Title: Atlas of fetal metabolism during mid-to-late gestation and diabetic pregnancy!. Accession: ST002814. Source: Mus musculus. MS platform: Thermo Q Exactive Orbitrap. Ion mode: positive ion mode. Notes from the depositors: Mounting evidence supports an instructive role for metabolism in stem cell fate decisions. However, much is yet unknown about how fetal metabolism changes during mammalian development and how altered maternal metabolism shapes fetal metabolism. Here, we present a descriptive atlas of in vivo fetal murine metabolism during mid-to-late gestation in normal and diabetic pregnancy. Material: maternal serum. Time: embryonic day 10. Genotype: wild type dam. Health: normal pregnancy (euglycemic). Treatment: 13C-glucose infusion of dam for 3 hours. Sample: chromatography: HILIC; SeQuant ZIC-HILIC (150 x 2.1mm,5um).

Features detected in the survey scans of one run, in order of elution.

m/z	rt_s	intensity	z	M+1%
757.6317	1029	1.4e5	-	-
418.7386	1029	1.2e5	-	-
178.8649	1029	1.1e5	-	-
808.6100	1029	1.1e5	-	-
689.6753	1029	1.0e5	-	-
276.7085	1029	9.8e4	-	-
807.6103	1029	9.7e4	-	-
818.5626	1029	8.7e4	-	-
374.7482	1029	7.6e4	-	-
136.0213	1029	6.0e4	-	-
176.8424	1032	2.0e5	-	-
178.8108	1032	1.2e5	-	-
178.8664	1032	9.7e4	-	-
178.9384	1032	9.2e4	-	-
96.9175	1032	3.2e4	-	-
277.0938	1035	7.3e4	-	-
254.8643	1035	4.8e4	-	-
102.0551	1035	2.7e4	-	-
138.9246	1035	2.3e4	-	-
94.9414	1039	1.1e5	-	-
243.9798	1039	1.0e5	-	-
143.9264	1039	4.3e4	-	-
174.8954	1039	1.9e4	-	-
288.0057	1042	1.0e5	-	-
172.9190	1042	4.4e4	-	-
290.0035	1046	1.5e4	-	-
157.9792	1049	1.3e4	-	-
204.0859	1060	5.6e3	-	-
592.7237	1060	4.6e3	-	-
606.7504	1063	2.9e4	-	-
608.7488	1063	1.0e4	-	-
706.7065	1063	8.2e3	-	-
482.7506	1063	7.9e3	-	-
384.7922	1063	7.6e3	-	-
582.7065	1063	6.4e3	-	-
746.6615	1063	6.2e3	-	-
127.1116	1063	4.4e3	-	-
444.7944	1067	2.7e4	-	-
382.7943	1067	2.7e4	-	-
320.8356	1067	1.6e4	-	-
628.7323	1067	1.1e4	-	-
332.8409	1067	1.0e4	-	-
728.6874	1067	9.1e3	-	-
446.7923	1067	8.8e3	-	-
250.8960	1067	8.2e3	-	-
404.7766	1067	7.6e3	-	-
344.8386	1070	4.8e4	-	-
238.8905	1070	2.4e4	-	-
366.8205	1070	2.0e4	-	-
590.7768	1070	1.8e4	-	-
428.8207	1070	1.8e4	-	-
322.8310	1070	1.7e4	-	-
406.8383	1070	1.3e4	-	-
346.8365	1070	1.1e4	-	-
410.8176	1070	8.0e3	-	-
612.7588	1070	7.9e3	-	-
282.8798	1070	7.5e3	-	-
528.7764	1070	6.9e3	-	-
516.8413	1070	6.7e3	-	-
466.7761	1070	6.4e3	-	-
398.8144	1070	6.0e3	-	-
592.7749	1070	5.7e3	-	-
388.8023	1070	5.7e3	-	-
360.8279	1070	5.6e3	-	-
212.9112	1070	5.5e3	-	-
294.8848	1070	5.2e3	-	-
274.8251	1070	4.4e3	-	-
200.8934	1074	1.8e5	-	-
306.8829	1074	1.8e4	-	-
316.8674	1074	1.0e4	-	-
574.8026	1074	9.8e3	-	-
268.8627	1074	8.1e3	-	-
304.8617	1074	7.1e3	-	-
490.8207	1074	6.4e3	-	-
224.1276	1074	6.3e3	-	-
390.8645	1074	6.2e3	-	-
234.8330	1074	6.0e3	-	-
266.8647	1078	5.9e4	-	-
156.9451	1078	2.9e4	-	-
328.8647	1078	2.8e4	-	-
196.8774	1078	2.2e4	-	-
394.8447	1078	1.7e4	-	-
244.8828	1078	1.2e4	-	-
200.9350	1078	1.0e4	-	-
212.1144	1078	8.5e3	-	-
412.8467	1078	8.5e3	-	-
372.8620	1078	8.1e3	-	-
137.0806	1078	7.6e3	-	-
371.9880	1078	6.9e3	-	-
500.8679	1078	6.7e3	-	-
328.8729	1078	6.2e3	-	-
258.8515	1078	5.8e3	-	-
492.7661	1078	5.2e3	-	-
171.1722	1078	5.0e3	-	-
338.8492	1078	4.9e3	-	-
119.0855	1078	4.0e3	-	-
169.0969	1078	3.9e3	-	-
350.8466	1081	1.3e4	-	-
306.8572	1081	1.2e4	-	-
322.9012	1081	7.2e3	-	-
218.8591	1081	6.7e3	-	-
196.9374	1081	6.5e3	-	-
558.8285	1081	4.6e3	-	-
338.8755	1081	4.1e3	-	-
476.7921	1085	6.1e3	-	-
144.9735	1085	5.6e3	-	-
560.7748	1085	4.0e3	-	-
148.0601	1085	3.7e3	-	-
150.0263	1085	3.7e3	-	-
250.8907	1088	2.7e4	-	-
222.9167	1088	1.8e4	-	-
290.9089	1088	8.0e3	-	-
300.8935	1088	6.9e3	-	-
219.0262	1088	5.3e3	-	-
99.0555	1088	4.9e3	-	-
382.8393	1088	4.4e3	-	-
146.9252	1092	2.9e4	-	-
211.9566	1092	1.6e4	-	-
212.1365	1092	9.8e3	-	-
186.9177	1092	9.3e3	-	-
244.9243	1092	7.3e3	-	-
182.9485	1092	6.2e3	-	-
374.8908	1092	4.0e3	-	-
242.8773	1092	3.9e3	-	-
212.1788	1096	2.8e4	1	13
356.8883	1096	1.8e4	-	-
234.9221	1096	1.6e4	-	-
235.9561	1096	1.1e4	-	-
228.0060	1096	8.9e3	-	-
266.9061	1096	7.7e3	-	-
290.8831	1096	6.5e3	-	-
312.0244	1096	6.5e3	-	-
236.8697	1096	5.3e3	-	-
216.1227	1096	4.7e3	-	-
177.0855	1096	4.4e3	-	-
556.8031	1096	4.4e3	-	-
144.9081	1096	4.0e3	-	-
187.1073	1096	3.6e3	-	-
289.9330	1099	2.3e4	-	-
272.0319	1099	2.2e4	-	-
218.0418	1099	1.7e4	-	-
454.8114	1099	1.3e4	-	-
278.9111	1099	9.2e3	-	-
228.9093	1099	7.9e3	-	-
334.8729	1099	7.7e3	-	-
160.0600	1099	5.0e3	-	-
396.8724	1099	4.9e3	-	-
450.8387	1099	4.6e3	-	-
472.8205	1099	3.8e3	-	-
189.1226	1099	3.7e3	-	-
184.9196	1103	1.1e5	-	-
212.0583	1103	2.8e4	-	-
180.9035	1103	2.3e4	-	-
158.9216	1103	2.1e4	-	-
312.8989	1103	1.8e4	-	-
312.8907	1103	1.5e4	-	-
212.9402	1103	1.0e4	-	-
406.8500	1103	6.4e3	-	-
236.8982	1103	4.8e3	-	-
344.8824	1103	4.4e3	-	-
198.1118	1103	4.3e3	-	-
208.1543	1103	3.8e3	-	-
212.1270	1107	3.5e4	-	-
175.1185	1107	1.5e4	-	-
378.8720	1107	1.5e4	-	-
356.0140	1107	8.1e3	-	-
220.8956	1107	6.4e3	-	-
168.0677	1107	4.9e3	-	-
460.8183	1107	4.7e3	-	-
124.0392	1107	4.5e3	-	-
131.1065	1107	4.2e3	-	-
118.1002	1110	6.6e3	-	-
171.0880	1110	4.2e3	-	-
212.1764	1117	4.6e4	-	-
416.8539	1117	4.6e3	-	-
216.1591	1117	3.8e3	-	-
390.8757	1121	1.9e4	-	-
438.8374	1121	1.8e4	-	-
290.9169	1121	1.3e4	-	-
212.0528	1121	1.0e4	-	-
277.1981	1121	7.5e3	-	-
394.8730	1121	6.7e3	-	-
210.0714	1121	6.5e3	-	-
391.9097	1121	6.2e3	-	-
211.0669	1121	5.4e3	-	-
316.8959	1121	4.9e3	-	-
432.2362	1121	4.4e3	-	-
141.0654	1121	3.8e3	-	-
434.8655	1125	1.8e4	-	-
367.9100	1125	1.4e4	-	-
616.1743	1125	4.6e3	-	-
544.8014	1125	4.3e3	-	-
240.1702	1125	4.2e3	-	-
225.1221	1125	4.0e3	-	-
193.1429	1125	3.8e3	-	-
142.0262	1128	3.0e4	-	-
212.1034	1128	2.6e4	-	-
212.1037	1128	2.1e4	-	-
538.7954	1128	5.6e3	-	-
202.8854	1128	4.8e3	-	-
